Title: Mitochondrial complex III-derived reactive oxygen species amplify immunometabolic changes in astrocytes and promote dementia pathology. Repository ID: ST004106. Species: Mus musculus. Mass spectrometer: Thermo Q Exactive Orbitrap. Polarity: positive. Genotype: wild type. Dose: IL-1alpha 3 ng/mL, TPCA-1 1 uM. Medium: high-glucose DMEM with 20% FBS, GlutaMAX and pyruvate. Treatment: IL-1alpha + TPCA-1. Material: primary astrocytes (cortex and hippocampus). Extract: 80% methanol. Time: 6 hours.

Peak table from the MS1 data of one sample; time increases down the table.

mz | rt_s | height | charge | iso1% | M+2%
351.068 | 614 | 1.6e5 | - | - | -
163.071 | 614 | 1.4e5 | - | - | -
782.566 | 614 | 1.3e5 | - | - | -
253.051 | 614 | 1.2e5 | - | - | -
278.124 | 614 | 1.1e5 | - | - | -
97.039 | 614 | 9.8e4 | - | - | -
160.108 | 614 | 9.1e4 | - | - | -
609.129 | 614 | 8.7e4 | - | - | -
112.075 | 614 | 8.3e4 | - | - | -
111.025 | 614 | 7.8e4 | - | - | -
238.066 | 614 | 7.5e4 | - | - | -
768.551 | 614 | 7.5e4 | - | - | -
173.023 | 614 | 6.7e4 | - | - | -
111.030 | 615 | 2.9e5 | - | - | -
321.015 | 615 | 2.1e5 | - | - | -
274.012 | 615 | 9.5e4 | - | - | -
356.076 | 615 | 8.2e4 | - | - | -
323.011 | 615 | 7.4e4 | - | - | -
261.120 | 615 | 7.2e4 | - | - | -
167.081 | 615 | 5.7e4 | - | - | -
112.031 | 615 | 5.2e4 | - | - | -
216.066 | 615 | 5.1e4 | - | - | -
184.097 | 615 | 4.9e4 | - | - | -
176.091 | 615 | 4.2e4 | - | - | -
241.016 | 616 | 4.5e5 | - | - | -
350.035 | 616 | 4.1e5 | 1 | 16 | -
407.074 | 616 | 4.0e5 | 1 | 11 | -
312.059 | 616 | 3.5e5 | - | - | -
282.042 | 616 | 3.0e5 | 1 | 22 | -
478.139 | 616 | 1.6e5 | - | - | -
338.992 | 616 | 1.4e5 | - | - | -
703.573 | 616 | 9.2e4 | 1 | 54 | -
229.129 | 616 | 7.7e4 | - | - | -
99.055 | 616 | 7.2e4 | - | - | -
110.030 | 616 | 7.0e4 | - | - | -
367.164 | 616 | 6.5e4 | - | - | -
523.143 | 616 | 6.1e4 | - | - | -
167.089 | 616 | 5.8e4 | - | - | -
273.036 | 616 | 5.3e4 | - | - | -
127.050 | 616 | 5.0e4 | - | - | -
